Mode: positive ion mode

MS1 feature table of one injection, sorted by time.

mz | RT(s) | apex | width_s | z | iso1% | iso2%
118.123 | 48 | 6.4e3 | 13 | - | - | -
218.980 | 48 | 5.5e3 | 3 | - | - | -
151.035 | 48 | 4.5e3 | 14 | - | - | -
364.064 | 49 | 1.3e4 | 8 | - | - | -
279.096 | 49 | 6.3e3 | 2 | - | - | -
196.987 | 49 | 6.1e3 | 6 | - | - | -
291.988 | 49 | 5.0e3 | 8 | - | - | -
386.045 | 49 | 4.9e3 | 9 | - | - | -
297.107 | 49 | 4.4e3 | 6 | - | - | -
181.026 | 50 | 7.8e3 | 4 | - | - | -
210.019 | 50 | 6.6e3 | 6 | - | - | -
402.013 | 50 | 5.0e3 | 9 | - | - | -
135.030 | 50 | 4.6e3 | 8 | - | - | -
113.035 | 50 | 2.9e4 | 6 | - | - | -
171.535 | 50 | 2.1e4 | 6 | 1 | 4 | -
203.008 | 50 | 1.5e4 | 4 | - | - | -
313.051 | 50 | 1.3e4 | 6 | - | - | -
347.039 | 50 | 8.5e3 | 6 | - | - | -
346.019 | 50 | 8.3e3 | 6 | - | - | -
264.051 | 50 | 7.5e3 | 5 | 2 | 23 | -
380.996 | 50 | 7.1e3 | 6 | 1 | 15 | -
162.530 | 50 | 1.4e4 | 6 | - | - | -
192.009 | 50 | 8.0e3 | 6 | - | - | -
464.096 | 51 | 9.8e3 | 3 | - | - | -
241.156 | 51 | 5.9e3 | 10 | - | - | -
283.024 | 51 | 1.1e4 | 4 | - | - | -
118.065 | 51 | 1.1e4 | 4 | - | - | -
317.998 | 51 | 9.7e3 | 3 | - | - | -
91.054 | 52 | 3.6e4 | 4 | 1 | 7 | -
266.033 | 52 | 3.2e4 | 4 | - | - | -
204.063 | 52 | 1.2e4 | 4 | - | - | -
121.064 | 52 | 8.7e3 | 4 | 1 | 10 | -
401.102 | 52 | 6.6e3 | 3 | - | - | -
241.153 | 52 | 5.7e3 | 3 | - | - | -
255.945 | 52 | 4.5e3 | 3 | - | - | -
230.187 | 53 | 8.4e3 | 6 | - | - | -
218.154 | 53 | 5.9e3 | 3 | - | - | -
304.067 | 54 | 6.1e3 | 5 | - | - | -
322.077 | 54 | 1.5e4 | 5 | - | - | -
189.522 | 54 | 8.8e3 | 6 | - | - | -
240.975 | 54 | 7.2e3 | 4 | - | - | -
344.058 | 55 | 1.6e4 | 5 | - | - | -
173.029 | 55 | 1.3e4 | 3 | 1 | 17 | -
360.025 | 55 | 1.2e4 | 6 | 1 | 14 | -
247.048 | 55 | 1.2e4 | 2 | - | - | -
202.039 | 55 | 6.4e3 | 4 | - | - | -
464.074 | 55 | 6.4e3 | 3 | 1 | 19 | 22
205.998 | 55 | 4.9e3 | 3 | - | - | -
180.516 | 55 | 9.3e3 | 6 | - | - | -
272.960 | 55 | 8.6e3 | 3 | - | - | -
203.029 | 55 | 7.0e3 | 2 | - | - | -
331.002 | 55 | 5.2e3 | 3 | - | - | -
232.540 | 55 | 4.8e3 | 3 | - | - | -
204.980 | 55 | 4.5e3 | 3 | - | - | -
132.102 | 55 | 2.4e4 | 3 | 1 | 9 | -
86.097 | 55 | 2.1e4 | 3 | - | - | -
216.056 | 55 | 1.9e4 | 2 | 1 | 7 | -
241.153 | 57 | 5.6e3 | 2 | - | - | -
236.073 | 58 | 2.2e4 | 15 | - | - | -
118.122 | 58 | 5.7e3 | 3 | - | - | -
176.039 | 58 | 2.6e4 | 4 | 1 | 8 | -
257.975 | 58 | 4.5e3 | 4 | - | - | -
255.945 | 58 | 6.9e3 | 7 | - | - | -
174.148 | 59 | 5.9e3 | 3 | - | - | -
174.150 | 59 | 6.3e3 | 7 | - | - | -
275.090 | 60 | 6.8e3 | 4 | - | - | -
319.155 | 60 | 1.3e4 | 3 | 1 | 15 | -
470.185 | 60 | 9.4e3 | 2 | 1 | 20 | -
399.114 | 60 | 8.8e3 | 3 | - | - | -
268.016 | 60 | 5.1e3 | 3 | - | - | -
301.143 | 60 | 1.7e4 | 3 | - | - | -
347.148 | 60 | 1.5e4 | 3 | - | - | -
432.238 | 60 | 1.4e4 | 2 | 1 | 20 | -
234.065 | 60 | 9.6e3 | 3 | - | - | -
233.043 | 60 | 8.2e3 | 4 | - | - | -
200.077 | 60 | 7.8e3 | 4 | - | - | -
300.008 | 60 | 7.4e3 | 4 | - | - | -
364.140 | 60 | 5.9e3 | 3 | 1 | 15 | -
386.128 | 60 | 5.1e3 | 5 | - | - | -
232.026 | 60 | 4.7e3 | 3 | - | - | -
360.181 | 61 | 4.4e3 | 3 | 1 | 19 | -
88.953 | 61 | 3.3e4 | 1 | - | - | -
141.001 | 61 | 2.3e4 | 2 | - | - | -
198.940 | 61 | 1.9e4 | 2 | - | - | -
77.038 | 61 | 1.8e4 | 1 | - | - | -
350.834 | 61 | 1.2e4 | 2 | - | - | -
231.908 | 61 | 1.1e4 | 1 | - | - | -
91.053 | 61 | 1.0e4 | 1 | - | - | -
280.095 | 61 | 7.9e3 | 2 | - | - | -
368.845 | 61 | 7.9e3 | 2 | - | - | -
199.188 | 61 | 4.4e3 | 58 | - | - | -
385.128 | 62 | 2.8e4 | 6 | - | - | -
170.066 | 62 | 1.2e4 | 7 | 2 | 19 | -
136.062 | 62 | 7.5e3 | 4 | - | - | -
176.554 | 64 | 4.8e3 | 12 | - | - | -
154.990 | 65 | 6.9e3 | 151 | - | - | -
236.073 | 66 | 2.4e4 | 6 | - | - | -
189.007 | 66 | 1.1e4 | 3 | 1 | 13 | -
257.979 | 66 | 5.6e3 | 4 | - | - | -
165.047 | 66 | 7.7e3 | 49 | - | - | -
241.156 | 67 | 5.8e3 | 8 | - | - | -
271.154 | 67 | 6.7e3 | 7 | 2 | 29 | -
128.950 | 68 | 1.9e4 | 209 | - | - | -
231.904 | 69 | 4.5e3 | 3 | - | - | -
110.009 | 69 | 3.1e4 | 72 | 1 | 15 | -
130.967 | 69 | 1.6e4 | 78 | - | - | -
311.124 | 69 | 6.9e3 | 5 | - | - | -
203.034 | 69 | 8.0e3 | 13 | - | - | -
218.974 | 69 | 4.5e3 | 5 | - | - | -
485.196 | 71 | 7.1e3 | 6 | 1 | 17 | -
220.023 | 71 | 6.0e3 | 9 | - | - | -
185.023 | 71 | 6.0e3 | 12 | - | - | -
272.936 | 71 | 5.4e3 | 8 | - | - | -
236.073 | 71 | 2.7e4 | 2 | - | - | -
231.907 | 72 | 5.1e3 | 3 | - | - | -
182.986 | 72 | 4.6e3 | 23 | - | - | -
141.960 | 72 | 3.0e4 | 77 | - | - | -
176.555 | 73 | 4.6e3 | 21 | - | - | -
232.927 | 73 | 6.2e3 | 22 | - | - | -
185.115 | 73 | 5.7e3 | 6 | - | - | -
257.979 | 74 | 6.2e3 | 2 | - | - | -
236.995 | 74 | 4.5e3 | 5 | - | - | -
158.961 | 74 | 7.8e3 | 25 | - | - | -
218.977 | 74 | 5.1e3 | 13 | - | - | -
268.103 | 75 | 2.4e4 | 4 | 1 | 14 | -
136.062 | 75 | 1.2e4 | 5 | - | - | -
290.086 | 75 | 6.0e3 | 5 | 1 | 12 | -
112.006 | 76 | 5.0e3 | 67 | - | - | -
348.070 | 77 | 1.0e4 | 6 | 1 | 14 | -
218.148 | 77 | 1.4e4 | 3 | - | - | -
221.090 | 77 | 5.6e3 | 2 | - | - | -
185.114 | 78 | 5.8e3 | 6 | - | - | -
257.975 | 80 | 6.9e3 | 3 | - | - | -
236.073 | 80 | 3.0e4 | 17 | - | - | -
218.151 | 80 | 1.3e4 | 8 | - | - | -
220.023 | 81 | 6.1e3 | 7 | - | - | -
257.979 | 82 | 6.8e3 | 4 | - | - | -
255.945 | 83 | 9.2e3 | 25 | - | - | -
272.933 | 83 | 5.0e3 | 3 | - | - | -
257.975 | 85 | 7.2e3 | 5 | 1 | 24 | -
220.026 | 85 | 5.3e3 | 5 | - | - | -
195.961 | 86 | 4.8e3 | 3 | - | - | -
195.965 | 87 | 4.8e3 | 5 | - | - | -
322.055 | 88 | 8.5e3 | 7 | - | - | -
237.989 | 88 | 4.6e3 | 7 | - | - | -
138.048 | 88 | 2.9e4 | 6 | - | - | -
306.081 | 88 | 2.8e4 | 7 | - | - | -
574.162 | 88 | 1.3e4 | 4 | 1 | 23 | -
284.099 | 88 | 2.0e4 | 5 | 1 | 12 | -
153.058 | 88 | 6.4e3 | 6 | - | - | -
154.022 | 88 | 4.9e3 | 7 | 2 | 20 | -
370.031 | 88 | 4.9e3 | 4 | - | - | -
353.041 | 89 | 3.3e4 | 6 | 1 | 14 | -
371.051 | 89 | 1.2e4 | 7 | 1 | 20 | -
229.155 | 89 | 1.1e4 | 6 | - | - | -
135.030 | 89 | 6.3e3 | 5 | - | - | -
370.026 | 89 | 4.8e3 | 3 | - | - | -
559.392 | 89 | 4.5e3 | 3 | - | - | -
220.999 | 89 | 2.3e4 | 6 | - | - | -
159.027 | 89 | 1.7e4 | 7 | - | - | -
119.035 | 89 | 9.2e3 | 7 | - | - | -
193.003 | 89 | 6.4e3 | 6 | - | - | -
269.089 | 89 | 6.2e3 | 6 | - | - | -
429.068 | 89 | 5.6e3 | 5 | - | - | -
412.078 | 89 | 5.4e3 | 7 | 1 | 34 | -
388.040 | 89 | 4.7e3 | 6 | 1 | 19 | -
362.889 | 91 | 3.2e4 | 2 | - | - | -
88.952 | 91 | 2.6e4 | 1 | - | - | -
198.940 | 91 | 1.8e4 | 2 | - | - | -
77.038 | 91 | 1.8e4 | 1 | - | - | -
88.022 | 91 | 1.4e4 | 2 | - | - | -
188.920 | 91 | 1.4e4 | 2 | - | - | -
163.027 | 91 | 1.3e4 | 1 | - | - | -
100.112 | 91 | 1.2e4 | 1 | - | - | -
231.907 | 91 | 1.0e4 | 30 | - | - | -
350.834 | 91 | 1.0e4 | 4 | - | - | -
368.845 | 91 | 7.0e3 | 2 | - | - | -
182.986 | 92 | 4.8e3 | 35 | - | - | -
218.974 | 92 | 4.8e3 | 4 | - | - | -
139.987 | 92 | 5.4e3 | 90 | - | - | -
195.960 | 92 | 5.0e3 | 7 | - | - | -
185.116 | 93 | 6.0e3 | 4 | - | - | -
236.070 | 94 | 2.9e4 | 18 | - | - | -
218.974 | 96 | 4.7e3 | 5 | - | - | -
272.936 | 98 | 5.6e3 | 4 | - | - | -
195.961 | 99 | 5.1e3 | 4 | - | - | -
130.016 | 100 | 4.5e3 | 12 | - | - | -
218.977 | 100 | 4.7e3 | 8 | - | - | -
128.019 | 101 | 2.3e4 | 76 | - | - | -
160.987 | 102 | 1.6e4 | 52 | - | - | -
257.979 | 102 | 7.5e3 | 14 | - | - | -
158.961 | 103 | 7.4e3 | 21 | - | - | -
236.073 | 103 | 2.7e4 | 8 | - | - | -
187.056 | 103 | 6.6e3 | 50 | - | - | -
118.122 | 104 | 1.1e4 | 49 | - | - | -
159.969 | 104 | 1.1e4 | 75 | - | - | -
290.945 | 104 | 9.2e3 | 51 | - | - | -
220.023 | 104 | 8.0e3 | 20 | - | - | -
162.007 | 104 | 4.9e3 | 52 | - | - | -
273.955 | 105 | 1.7e4 | 52 | - | - | -
